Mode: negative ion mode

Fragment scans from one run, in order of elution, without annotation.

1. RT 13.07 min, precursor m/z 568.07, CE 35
mz: [207.02,304.15,347.82,348.62,483.02,498.69,500.66,520.58,521.63,522.57]
height: [7,17,100,4,5,7,7,11,19,9]

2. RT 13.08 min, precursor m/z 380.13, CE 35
mz: [242.94,265.13,302.07,303.13,310.70,321.02,322.88,332.88,333.78,334.85,335.84,336.84,346.09,363.01]
height: [6,39,100,18,5,8,10,7,5,23,7,11,5,5]

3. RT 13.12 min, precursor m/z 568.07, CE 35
mz: [206.96,218.96,304.02,347.26,347.86,461.81,498.67,499.68,500.74,520.73,521.73,522.77,523.71,550.79]
height: [28,7,14,11,100,5,14,6,12,17,26,21,6,5]

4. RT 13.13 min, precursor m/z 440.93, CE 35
mz: [218.93,219.98,220.93,286.95,288.97,356.79,371.93,372.74,382.88,393.92,394.85,395.95,396.72,398.00]
height: [100,12,76,35,20,13,10,67,12,9,20,14,25,17]

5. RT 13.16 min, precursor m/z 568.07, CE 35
mz: [206.93,304.03,347.86,416.19,430.79,500.61,520.14,520.87,521.72,522.96,524.20,550.93]
height: [18,10,100,8,5,6,7,8,18,7,5,5]

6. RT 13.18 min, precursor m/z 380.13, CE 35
mz: [242.84,264.98,266.06,302.00,303.15,310.83,312.90,322.90,333.02,334.07,334.75,336.16,342.04,361.00]
height: [6,38,5,100,20,7,6,8,5,7,31,11,4,6]

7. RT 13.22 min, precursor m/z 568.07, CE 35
mz: [207.02,304.12,347.91,348.94,406.78,499.80,500.75,520.49,521.86,522.81,523.95,549.54]
height: [23,13,100,8,5,6,18,11,18,6,4,6]

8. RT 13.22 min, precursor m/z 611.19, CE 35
mz: [403.12,541.84,542.86,543.64,563.69,564.81,565.92,566.97,568.13]
height: [24,8,7,4,12,100,20,7,4]

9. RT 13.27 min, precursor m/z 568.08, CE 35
mz: [206.98,218.82,303.93,347.92,498.77,500.75,508.70,520.85,521.72,522.69]
height: [18,5,9,100,4,12,8,4,12,12]

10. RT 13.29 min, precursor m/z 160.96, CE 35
mz: [58.74,82.97,85.02,88.83,97.09,101.02,112.96,116.81,120.81,125.10,129.95,130.98,142.97,160.97]
height: [7,7,9,19,7,13,50,8,5,46,7,40,42,100]

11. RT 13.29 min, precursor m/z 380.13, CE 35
mz: [218.79,242.95,265.07,266.20,302.08,303.22,313.03,322.86,334.93,335.95,336.94,346.16,360.90,362.94]
height: [6,6,44,7,100,21,6,11,22,9,12,6,7,9]

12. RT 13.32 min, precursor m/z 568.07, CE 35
mz: [206.96,304.21,347.85,348.72,482.74,484.43,500.84,508.79,520.50,521.89,522.79,523.62,524.61,549.01]
height: [26,18,100,6,5,14,18,10,8,23,8,6,11,6]

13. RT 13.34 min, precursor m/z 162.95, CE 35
mz: [91.05,99.92,113.94,116.88,118.83,119.87,120.81,125.00,126.95,132.00,142.71,145.05,146.90,162.78]
height: [5,3,5,7,28,6,2,25,12,5,4,6,5,100]

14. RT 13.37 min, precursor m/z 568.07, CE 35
mz: [207.09,304.10,347.84,348.89,393.02,416.37,482.97,484.31,498.83,500.67,510.77,520.82,521.74,522.66]
height: [28,21,100,8,5,5,9,9,6,17,5,8,24,8]

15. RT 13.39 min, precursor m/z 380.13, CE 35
mz: [242.89,264.98,266.07,302.01,302.98,310.81,312.97,320.84,333.03,334.67,335.86,336.85,346.08,360.80]
height: [9,57,7,100,22,11,7,6,6,34,7,10,8,6]

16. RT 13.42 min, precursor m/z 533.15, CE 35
mz: [313.16,325.07,464.82,486.72,488.17]
height: [6,7,10,100,5]

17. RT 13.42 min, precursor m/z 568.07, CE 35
mz: [207.06,304.12,347.29,347.94,348.98,469.27,484.80,498.71,500.94,508.95,520.68,521.93,522.81,523.95]
height: [26,22,22,100,7,6,6,6,11,7,11,18,20,13]

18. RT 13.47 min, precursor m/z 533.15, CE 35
mz: [313.06,463.89,464.79,485.76,486.80,487.73]
height: [9,6,7,7,100,10]

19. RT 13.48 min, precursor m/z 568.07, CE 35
mz: [206.95,304.08,347.82,348.92,416.59,438.51,482.72,498.81,499.89,520.48,521.58,522.75,523.86,550.18]
height: [27,17,100,6,6,6,5,9,6,22,22,21,8,8]

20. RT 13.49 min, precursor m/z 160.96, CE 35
mz: [70.79,84.81,88.96,92.83,96.98,98.86,100.98,112.98,115.99,116.95,124.83,130.93,143.06,160.98]
height: [9,14,22,8,11,10,30,69,18,14,67,62,36,100]

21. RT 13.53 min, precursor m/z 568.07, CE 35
mz: [207.06,304.05,347.84,377.80,431.80,483.99,498.65,500.10,500.81,511.00,520.61,521.58,522.36,524.87]
height: [11,18,100,5,5,5,9,5,16,5,12,16,21,7]

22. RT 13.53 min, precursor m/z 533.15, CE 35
mz: [313.08,325.05,378.61,396.71,463.68,464.86,465.91,486.18,486.82,487.80]
height: [11,10,4,5,8,20,4,5,100,10]

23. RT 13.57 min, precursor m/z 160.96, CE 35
mz: [71.02,84.94,89.09,97.00,100.99,113.06,115.03,115.93,117.02,125.03,130.98,132.95,142.92,160.97]
height: [8,5,14,20,25,49,7,11,8,66,47,11,40,100]

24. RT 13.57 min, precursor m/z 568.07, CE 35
mz: [206.95,304.11,347.84,348.77,415.84,485.03,498.75,500.89,509.04,520.74,521.80,522.74,548.75,549.99]
height: [15,14,100,12,4,4,4,10,6,18,17,10,5,6]

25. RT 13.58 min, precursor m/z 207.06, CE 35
mz: [73.93,145.88,160.94,161.87,162.84,163.82,172.99,174.08,188.86]
height: [11,5,100,4,19,7,46,9,7]

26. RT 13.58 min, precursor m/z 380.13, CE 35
mz: [218.96,264.99,266.19,302.01,303.11,310.82,313.08,322.89,332.81,334.08,334.91,336.09,336.91,363.06]
height: [4,40,5,100,18,5,10,5,8,7,36,6,10,4]

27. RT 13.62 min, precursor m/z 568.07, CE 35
mz: [206.90,218.96,304.00,347.29,347.96,348.87,483.84,484.91,498.60,500.83,520.75,521.63,522.61,524.24]
height: [22,8,38,12,100,9,15,6,7,15,14,16,17,6]

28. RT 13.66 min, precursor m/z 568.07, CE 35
mz: [207.06,303.93,347.86,348.89,416.63,476.73,500.76,520.70,521.75,522.65,524.71,529.17,530.22,550.17]
height: [20,16,100,6,6,8,24,19,30,17,7,9,6,7]

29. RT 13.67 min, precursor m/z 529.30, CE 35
mz: [347.80,365.25,366.17,407.29,408.30,460.86,481.86,483.89]
height: [5,100,21,46,8,9,5,4]

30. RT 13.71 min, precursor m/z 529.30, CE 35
mz: [365.25,366.28,407.23,408.27]
height: [100,22,39,11]

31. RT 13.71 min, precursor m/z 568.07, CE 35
mz: [207.08,304.06,347.85,445.17,500.68,502.69,508.68,520.77,521.87,522.89,529.26,530.31,548.15,550.18]
height: [29,16,100,9,10,6,6,16,24,11,24,8,6,7]

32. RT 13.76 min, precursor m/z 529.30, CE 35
mz: [365.26,366.34,407.23,408.21]
height: [100,20,40,9]

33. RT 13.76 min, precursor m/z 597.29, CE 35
mz: [528.74,549.78,551.19,595.17]
height: [4,6,100,5]

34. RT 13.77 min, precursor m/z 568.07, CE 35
mz: [206.99,304.05,347.32,347.96,445.26,500.72,520.79,521.92,522.97,529.27,530.24,531.21,549.20,550.28]
height: [21,15,20,100,18,21,25,38,11,82,19,12,12,13]

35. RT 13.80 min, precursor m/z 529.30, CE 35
mz: [365.25,366.23,407.22,408.30]
height: [100,22,41,10]

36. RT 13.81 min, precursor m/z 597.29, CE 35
mz: [551.23,595.22]
height: [100,5]

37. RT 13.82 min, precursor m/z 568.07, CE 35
mz: [207.03,218.84,304.12,347.90,445.16,498.59,500.73,520.85,521.79,522.73,529.34,530.24,531.27,549.11]
height: [12,9,17,100,13,8,16,8,11,16,54,21,22,17]

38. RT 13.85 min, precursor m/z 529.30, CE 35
mz: [365.26,366.21,407.25,408.27]
height: [100,19,40,9]

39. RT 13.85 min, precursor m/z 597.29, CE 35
mz: [529.13,551.21,552.33,595.20]
height: [6,100,4,6]

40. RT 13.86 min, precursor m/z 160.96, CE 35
mz: [71.00,72.88,85.00,97.10,101.00,112.92,116.06,116.96,124.93,126.07,126.96,130.99,143.15,160.96]
height: [9,5,8,17,14,76,6,16,67,5,4,64,30,100]

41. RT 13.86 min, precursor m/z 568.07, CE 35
mz: [207.07,304.12,347.91,445.18,483.92,500.74,510.66,520.88,521.80,522.71,529.35,530.33,531.32,549.23]
height: [29,21,100,11,9,10,7,19,31,13,38,11,18,14]

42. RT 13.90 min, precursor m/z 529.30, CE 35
mz: [365.17,366.20,407.25,408.24]
height: [100,21,42,7]

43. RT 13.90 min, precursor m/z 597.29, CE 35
mz: [529.36,551.15]
height: [6,100]

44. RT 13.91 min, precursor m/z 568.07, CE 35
mz: [207.13,304.09,347.80,348.91,445.49,482.67,499.83,500.82,521.62,522.48,524.59,529.20,531.30,549.25]
height: [24,15,100,10,10,8,7,14,17,18,7,16,7,8]

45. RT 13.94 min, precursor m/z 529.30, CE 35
mz: [365.19,366.23,407.27,408.26,419.22,460.79]
height: [100,25,46,9,4,4]

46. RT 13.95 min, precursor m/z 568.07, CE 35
mz: [207.00,218.90,304.17,347.84,432.68,483.63,498.37,500.34,521.15,521.94,522.77,529.27,530.16,548.68]
height: [18,5,11,100,4,6,5,4,11,20,11,7,4,6]

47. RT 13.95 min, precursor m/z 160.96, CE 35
mz: [70.87,81.01,86.96,88.84,97.09,100.90,112.97,116.03,117.00,124.98,125.96,130.94,142.67,160.98]
height: [15,7,6,11,6,13,44,6,10,69,11,32,12,100]

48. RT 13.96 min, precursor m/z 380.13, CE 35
mz: [253.01,265.16,302.10,303.21,310.78,312.95,322.84,332.97,334.23,334.89,336.89,360.87,362.28,363.16]
height: [7,40,100,15,8,7,14,18,13,35,17,15,8,13]

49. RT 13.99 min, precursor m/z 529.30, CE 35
mz: [365.20,366.24,407.20,408.21,419.25,460.80]
height: [100,26,48,10,5,9]

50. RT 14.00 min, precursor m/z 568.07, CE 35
mz: [207.03,303.96,347.24,347.92,415.43,482.55,484.58,498.71,500.67,521.50,522.63,524.66,529.34,549.35]
height: [20,12,10,100,5,4,7,11,12,29,10,5,5,7]

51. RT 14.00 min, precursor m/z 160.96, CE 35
mz: [84.68,88.86,97.01,100.94,112.97,116.01,116.79,124.94,126.15,130.93,132.93,140.74,143.11,160.97]
height: [8,10,20,29,73,6,4,88,4,47,5,6,25,100]

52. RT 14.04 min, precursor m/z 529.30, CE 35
mz: [348.00,365.23,366.19,407.25,408.31,460.03,460.77,481.95,482.84,511.17]
height: [7,100,22,49,9,4,9,4,5,5]

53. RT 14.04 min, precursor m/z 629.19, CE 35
mz: [393.02,470.10,495.11,509.10,510.17,513.09,514.09,515.14,582.91,583.80,611.00,612.15]
height: [10,5,4,4,4,41,100,17,5,5,24,5]

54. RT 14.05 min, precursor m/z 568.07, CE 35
mz: [207.01,303.99,347.84,484.09,499.82,500.75,508.72,510.91,520.59,521.64,522.69,529.20,531.50,549.75]
height: [16,16,100,6,7,9,8,5,17,23,16,7,5,7]

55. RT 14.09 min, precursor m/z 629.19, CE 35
mz: [393.08,513.08,514.08,515.11,611.07,612.11]
height: [5,42,100,19,22,5]

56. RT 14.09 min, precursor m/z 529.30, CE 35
mz: [347.81,365.17,366.17,391.18,407.17,408.21,460.31,461.07,470.71,484.73,511.40]
height: [6,100,25,6,56,10,7,11,4,4,7]

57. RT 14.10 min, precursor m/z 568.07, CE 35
mz: [207.00,304.11,347.97,416.58,498.72,500.26,500.99,520.73,521.74,522.64,529.32,531.16,548.96,549.75]
height: [34,20,100,8,7,13,6,12,18,15,6,7,6,5]

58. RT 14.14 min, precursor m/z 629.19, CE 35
mz: [393.03,495.02,509.11,513.04,514.04,515.17,611.12,612.19]
height: [5,8,7,51,100,20,22,5]

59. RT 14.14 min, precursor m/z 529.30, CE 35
mz: [347.93,365.15,366.28,407.20,408.23,419.28,460.83,470.78,472.87,481.65,482.87,483.96,511.14]
height: [7,100,19,66,13,6,25,4,4,5,8,6,5]

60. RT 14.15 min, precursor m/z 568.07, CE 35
mz: [207.09,304.09,324.87,347.85,432.73,498.66,500.74,520.71,521.64,522.47,523.69,524.84,548.61]
height: [13,18,4,100,4,7,15,17,15,4,5,6,5]
